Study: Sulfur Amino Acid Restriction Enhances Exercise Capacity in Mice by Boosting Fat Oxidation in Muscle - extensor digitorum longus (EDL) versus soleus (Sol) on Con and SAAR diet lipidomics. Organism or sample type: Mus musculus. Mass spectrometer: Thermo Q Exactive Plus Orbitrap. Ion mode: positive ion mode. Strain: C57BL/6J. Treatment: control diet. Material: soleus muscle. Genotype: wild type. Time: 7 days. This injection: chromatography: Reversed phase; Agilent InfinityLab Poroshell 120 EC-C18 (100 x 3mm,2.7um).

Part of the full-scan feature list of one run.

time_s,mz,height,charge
398,384.273,1.1e6,-
398,388.232,1.1e6,-
398,370.258,1.0e6,-
398,398.289,1.0e6,-
398,483.255,9.9e5,-
398,708.379,9.5e5,-
398,397.221,9.4e5,-
398,263.164,9.3e5,-
398,560.342,9.3e5,-
398,399.237,9.1e5,-
398,661.303,9.1e5,-
398,631.329,9.1e5,-
398,498.342,8.8e5,-
398,560.305,8.8e5,-
398,618.347,8.7e5,-
398,353.195,8.6e5,-
398,627.298,8.6e5,-
398,376.196,8.3e5,-
398,654.332,8.3e5,-
398,398.253,7.8e5,-
398,544.311,7.7e5,-
398,360.201,7.6e5,-
398,569.291,7.6e5,-
398,646.379,7.6e5,-
398,782.415,7.5e5,-
398,466.227,7.4e5,-
398,511.250,7.4e5,-
398,728.369,7.3e5,-
398,459.258,7.1e5,-
398,742.421,7.0e5,-
398,705.366,6.7e5,-
398,664.353,6.5e5,-
398,761.392,6.4e5,-
398,355.211,6.4e5,-
399,846.468,2.2e6,1
399,474.269,1.9e6,-
399,712.374,1.9e6,-
399,342.227,1.8e6,-
399,571.272,1.6e6,-
399,506.259,1.5e6,-
399,293.210,1.5e6,-
399,414.248,1.5e6,-
399,793.381,1.4e6,-
399,281.174,1.3e6,-
399,279.195,1.3e6,-
399,327.216,1.3e6,-
399,337.200,1.3e6,-
399,444.258,1.1e6,-
399,620.327,1.1e6,-
399,530.295,1.0e6,-
399,830.474,1.0e6,-
399,344.206,9.7e5,-
399,432.222,9.7e5,-
399,400.232,9.3e5,-
399,513.230,9.1e5,-
399,428.263,9.0e5,-
399,613.318,9.0e5,-
399,358.258,8.6e5,-
399,697.383,8.2e5,-
399,650.337,7.7e5,-
399,738.355,7.7e5,-
399,423.198,7.7e5,-
399,313.200,7.4e5,-
399,365.194,7.2e5,-
399,514.300,6.6e5,-
399,708.415,6.4e5,-
399,759.376,6.4e5,-
399,439.230,6.1e5,-
399,297.205,5.9e5,-
400,478.264,3.6e6,-
400,490.300,3.4e6,1
400,499.251,2.6e6,-
400,367.172,2.3e6,-
400,573.287,2.2e6,-
400,524.270,2.1e6,-
400,293.174,2.0e6,-
400,404.227,1.9e6,-
400,472.290,1.7e6,-
400,345.190,1.6e6,-
400,534.290,1.5e6,-
400,323.185,1.4e6,-
400,497.235,1.3e6,-
400,703.350,1.3e6,-
400,518.295,1.3e6,-
400,473.177,1.2e6,-
400,372.274,1.2e6,-
400,291.195,1.2e6,-
400,604.332,1.1e6,-
400,425.252,9.9e5,-
400,416.227,9.6e5,-
400,412.305,9.5e5,-
400,777.387,9.3e5,-
400,400.305,9.2e5,-
400,339.216,9.1e5,-
400,588.337,8.9e5,-
400,409.219,8.5e5,-
400,476.248,8.0e5,-
400,412.268,7.7e5,-
400,291.159,7.2e5,-
400,611.302,6.7e5,-
400,576.300,6.4e5,-
400,411.237,6.4e5,-
400,339.180,6.2e5,-
400,423.236,5.9e5,-
400,685.339,5.8e5,-
402,772.431,3.5e6,1
402,325.200,3.4e6,1
402,368.242,3.3e6,-
402,522.327,3.0e6,1
402,548.306,2.8e6,1
402,430.243,2.4e6,-
402,369.226,2.0e6,-
402,562.321,2.0e6,-
402,625.362,1.9e6,-
402,275.163,1.9e6,-
402,488.285,1.8e6,-
402,351.216,1.7e6,-
402,590.353,1.7e6,-
402,358.222,1.7e6,-
402,374.216,1.6e6,-
402,414.284,1.6e6,-
402,424.305,1.4e6,-
402,620.363,1.4e6,-
402,442.279,1.4e6,-
402,555.277,1.4e6,-
402,500.321,1.3e6,-
402,385.221,1.3e6,-
402,341.195,1.2e6,-
402,557.292,1.2e6,-
402,450.233,1.1e6,-
402,441.247,1.1e6,-
402,321.205,1.1e6,-
402,486.305,1.1e6,-
402,587.267,1.1e6,-
402,634.342,1.1e6,-
402,662.374,1.0e6,-
402,381.226,1.0e6,-
402,460.253,1.0e6,-
402,401.216,9.8e5,-
402,446.238,9.8e5,-
402,460.326,9.7e5,-
402,830.437,9.5e5,-
402,546.290,9.4e5,-
402,687.355,8.4e5,-
402,440.300,8.3e5,-
402,383.205,8.1e5,-
402,539.281,8.0e5,-
402,607.352,8.0e5,-
402,860.448,7.3e5,-
402,319.190,7.3e5,-
402,738.390,7.2e5,-
402,900.479,7.2e5,-
402,305.174,7.2e5,-
402,384.237,6.8e5,-
402,512.321,6.4e5,-
402,456.258,6.4e5,-
402,636.321,6.1e5,-
403,490.264,2.4e6,-
403,696.379,2.3e6,-
403,432.295,1.9e6,-
403,446.274,1.8e6,-
403,719.345,1.8e6,1
403,458.274,1.8e6,-
403,844.453,1.4e6,1
403,446.310,1.4e6,-
403,327.179,1.2e6,-
403,304.211,1.2e6,-
403,502.300,1.1e6,-
403,390.211,1.1e6,-
403,562.358,9.9e5,-
403,391.208,9.7e5,-
403,544.347,8.1e5,-
403,265.143,7.5e5,-
403,602.352,6.5e5,-
403,572.342,6.2e5,-
403,437.214,5.5e5,-
405,360.237,3.1e6,-
405,394.242,2.6e6,-
405,388.268,2.5e6,-
405,309.169,1.7e6,-
405,307.190,1.7e6,-
405,251.200,1.3e6,-
405,416.300,1.2e6,-
405,826.442,1.1e6,-
405,698.359,9.9e5,-
405,842.437,9.4e5,-
405,383.242,9.4e5,-
405,918.490,8.9e5,-
405,814.442,8.5e5,-
405,326.196,8.3e5,-
405,465.245,7.0e5,-
405,706.400,6.1e5,-
406,376.232,2.8e6,-
406,462.269,2.3e6,-
406,325.237,2.3e6,-
406,606.348,2.3e6,-
406,532.311,2.1e6,-
406,516.316,1.7e6,-
406,488.321,1.5e6,-
406,664.389,1.5e6,-
